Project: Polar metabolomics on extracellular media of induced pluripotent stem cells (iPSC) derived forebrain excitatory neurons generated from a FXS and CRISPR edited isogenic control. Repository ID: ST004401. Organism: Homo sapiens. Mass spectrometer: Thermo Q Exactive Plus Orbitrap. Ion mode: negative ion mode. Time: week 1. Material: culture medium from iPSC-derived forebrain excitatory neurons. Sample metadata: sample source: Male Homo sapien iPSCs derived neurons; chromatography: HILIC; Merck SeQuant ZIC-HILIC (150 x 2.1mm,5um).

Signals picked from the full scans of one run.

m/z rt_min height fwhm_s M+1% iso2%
200.057 15.27 1.3e5 45 - -
149.035 15.27 1.0e5 52 - -
185.046 15.27 9.5e4 29 - -
79.029 15.27 7.9e4 35 - -
149.054 15.27 7.0e4 41 - -
180.077 15.27 6.5e4 29 - -
126.030 15.27 6.0e4 39 - -
123.038 15.27 5.8e4 23 - -
197.083 15.27 5.2e4 13 - -
174.030 15.27 4.9e4 20 - -
149.082 15.27 4.4e4 6 - -
121.059 15.27 4.4e4 25 - -
181.051 15.27 4.3e4 12 - -
216.052 15.27 4.3e4 12 - -
188.046 15.27 4.1e4 16 - -
199.133 15.27 4.1e4 15 - -
160.892 15.27 4.0e4 49 - -
139.014 15.27 3.9e4 26 - -
207.052 15.27 3.1e4 7 - -
76.003 15.30 9.2e4 35 - -
146.046 15.30 8.1e4 25 - -
115.014 15.30 7.3e4 22 - -
168.041 15.30 7.2e4 29 - -
119.035 15.30 7.1e4 23 - -
206.068 15.30 4.7e4 17 - -
153.066 15.30 4.5e4 15 - -
201.041 15.30 4.5e4 7 - -
124.014 15.30 4.4e4 12 - -
234.100 15.30 4.1e4 6 - -
259.095 15.30 3.6e4 45 - -
231.100 15.30 3.6e4 13 - -
170.072 15.30 3.5e4 9 - -
96.044 15.30 3.5e4 16 - -
224.057 15.30 3.4e4 25 - -
226.110 15.30 3.4e4 15 - -
226.084 15.30 2.9e4 9 - -
108.032 15.35 6.0e4 45 - -
172.070 15.35 5.8e4 32 - -
72.992 15.35 4.7e4 33 - -
227.105 15.35 4.6e4 8 - -
221.068 15.35 4.4e4 3 - -
159.893 15.35 3.2e4 10 - -
120.971 15.37 3.9e4 9 - -
72.008 15.37 3.8e4 71 - -
115.920 15.37 3.5e4 9 - -
134.894 15.40 2.4e5 115 - -
112.984 15.40 3.7e4 7 - -
117.020 15.42 1.6e5 6 - -
134.071 15.42 1.3e5 52 - -
203.057 15.42 1.1e5 23 - -
218.068 15.42 9.5e4 28 - -
229.084 15.42 9.5e4 15 - -
132.039 15.42 8.2e4 29 - -
192.077 15.42 6.3e4 28 - -
163.050 15.42 5.9e4 12 - -
246.100 15.42 5.5e4 13 - -
180.041 15.42 5.4e4 26 - -
271.095 15.42 5.4e4 11 - -
182.056 15.42 5.4e4 29 - -
197.057 15.42 5.2e4 26 - -
176.065 15.42 5.0e4 20 - -
164.065 15.42 5.0e4 28 - -
234.099 15.42 4.6e4 10 - -
216.052 15.42 4.5e4 9 - -
149.071 15.42 4.0e4 10 - -
222.078 15.42 3.9e4 13 - -
245.079 15.42 3.9e4 4 - -
252.089 15.42 3.7e4 6 - -
227.093 15.42 3.6e4 9 - -
213.186 15.42 3.5e4 12 - -
179.093 15.42 3.0e4 6 - -
196.910 15.42 3.0e4 7 - -
233.068 15.42 3.0e4 6 - -
225.078 15.42 2.9e4 6 - -
240.100 15.42 2.9e4 4 - -
172.976 15.44 4.7e4 65 - -
75.993 15.44 3.3e4 9 - -
257.079 15.44 3.0e4 31 - -
164.046 15.49 2.5e5 45 - -
117.020 15.49 2.3e5 4 - -
134.046 15.49 2.3e5 32 - -
152.046 15.49 2.1e5 41 - -
158.046 15.49 2.1e5 46 - -
97.039 15.49 2.1e5 45 - -
139.050 15.49 1.9e5 22 - -
191.057 15.49 1.9e5 23 - -
228.089 15.49 1.7e5 15 - -
135.030 15.49 1.7e5 45 - -
176.046 15.49 1.4e5 28 - -
135.019 15.49 1.3e5 22 - -
137.046 15.49 1.2e5 23 - -
118.004 15.49 1.2e5 7 - -
190.062 15.49 1.1e5 22 - -
162.078 15.49 1.1e5 55 - -
104.024 15.49 1.1e5 23 - -
143.035 15.49 1.0e5 46 - -
255.100 15.49 1.0e5 6 - -
151.061 15.49 1.0e5 45 - -
98.035 15.49 9.9e4 28 - -
241.084 15.49 9.7e4 15 - -
148.062 15.49 9.4e4 45 - -
165.077 15.49 9.1e4 55 - -
123.030 15.49 8.5e4 33 - -
232.084 15.49 8.4e4 6 - -
220.084 15.49 8.2e4 3 - -
244.084 15.49 8.2e4 10 - -
240.089 15.49 7.8e4 6 3 -
267.100 15.49 7.3e4 5 - -
84.019 15.49 7.1e4 22 - -
231.089 15.49 7.1e4 3 - -
224.094 15.49 7.1e4 6 - -
186.067 15.49 6.9e4 12 - -
165.041 15.49 6.6e4 36 - -
158.054 15.49 6.5e4 28 - -
230.068 15.49 6.5e4 6 - -
109.003 15.49 6.1e4 6 - -
258.100 15.49 6.1e4 9 - -
269.116 15.49 6.0e4 4 - -
131.043 15.49 5.8e4 20 - -
155.045 15.49 5.8e4 29 - -
239.068 15.49 5.7e4 7 - -
178.073 15.49 5.7e4 38 - -
187.073 15.49 5.6e4 28 - -
201.089 15.49 5.6e4 22 - -
153.066 15.49 5.2e4 10 - -
217.084 15.49 5.2e4 17 - -
207.052 15.49 4.9e4 6 - -
126.019 15.49 4.8e4 45 - -
229.073 15.49 4.5e4 15 - -
188.082 15.49 4.5e4 13 - -
149.082 15.49 4.5e4 12 - -
189.089 15.49 4.3e4 6 - -
192.088 15.49 4.3e4 7 - -
273.111 15.49 4.1e4 7 - -
248.079 15.49 4.1e4 9 - -
167.045 15.49 4.0e4 7 - -
181.072 15.49 4.0e4 10 - -
187.098 15.49 4.0e4 33 - -
249.089 15.49 3.9e4 22 - -
128.071 15.49 3.8e4 28 - -
254.105 15.49 3.8e4 7 - -
268.095 15.49 3.7e4 15 - -
238.085 15.49 3.7e4 15 - -
242.068 15.49 3.7e4 20 - -
156.041 15.49 3.6e4 6 - -
266.116 15.49 3.2e4 15 - -
270.100 15.49 3.2e4 6 - -
281.116 15.49 3.0e4 13 - -
279.100 15.49 3.0e4 6 - -
256.121 15.49 2.9e4 4 - -
163.039 15.49 2.9e4 12 - -
150.030 15.52 2.1e5 28 - -
120.019 15.52 1.9e5 28 - -
147.030 15.52 1.6e5 28 - -
138.030 15.52 1.5e5 41 - -
169.051 15.52 1.2e5 26 - -
172.051 15.52 9.6e4 45 - -
177.041 15.52 9.4e4 46 - -
170.046 15.52 9.1e4 26 - -
217.073 15.52 8.9e4 23 - -
188.093 15.52 7.2e4 46 - -
144.019 15.52 6.8e4 23 - -
97.003 15.52 6.8e4 22 - -
153.030 15.52 6.5e4 46 - -
127.014 15.52 6.4e4 23 - -
186.041 15.52 6.0e4 9 - -
174.041 15.52 5.9e4 10 - -
218.104 15.52 5.4e4 25 - -
215.057 15.52 5.2e4 29 - -
194.056 15.52 4.8e4 15 - -
122.071 15.52 4.6e4 26 - -
95.060 15.52 4.1e4 68 - -
131.060 15.52 3.7e4 32 - -
198.042 15.52 3.6e4 12 - -
147.019 15.52 3.3e4 7 - -
96.044 15.52 3.2e4 10 - -
190.081 15.52 3.1e4 13 - -
223.083 15.52 2.9e4 4 - -
280.096 15.54 3.5e4 7 - -
226.085 15.54 3.2e4 7 - -
158.126 15.56 4.7e4 134 - -
172.957 15.59 4.1e4 29 - -
164.890 15.61 3.0e4 9 - -
134.046 15.64 2.0e5 10 - -
117.055 15.64 3.3e4 38 - -
144.066 15.64 3.1e4 17 - -
116.923 15.66 3.7e4 23 - -
135.038 15.66 3.4e4 6 - -
94.037 15.69 4.0e4 55 - -
206.068 15.69 3.0e4 9 - -
75.993 15.73 3.3e4 44 - -
135.894 15.76 3.6e4 32 - -
165.091 15.81 4.3e4 29 - -
116.923 15.81 4.2e4 25 - -
136.014 15.81 3.0e4 6 - -
117.020 15.83 1.1e5 12 - -
72.992 15.83 3.0e4 22 - -
93.045 15.86 3.3e4 19 - -
139.014 15.86 3.1e4 6 - -
134.046 15.90 2.2e5 28 - -
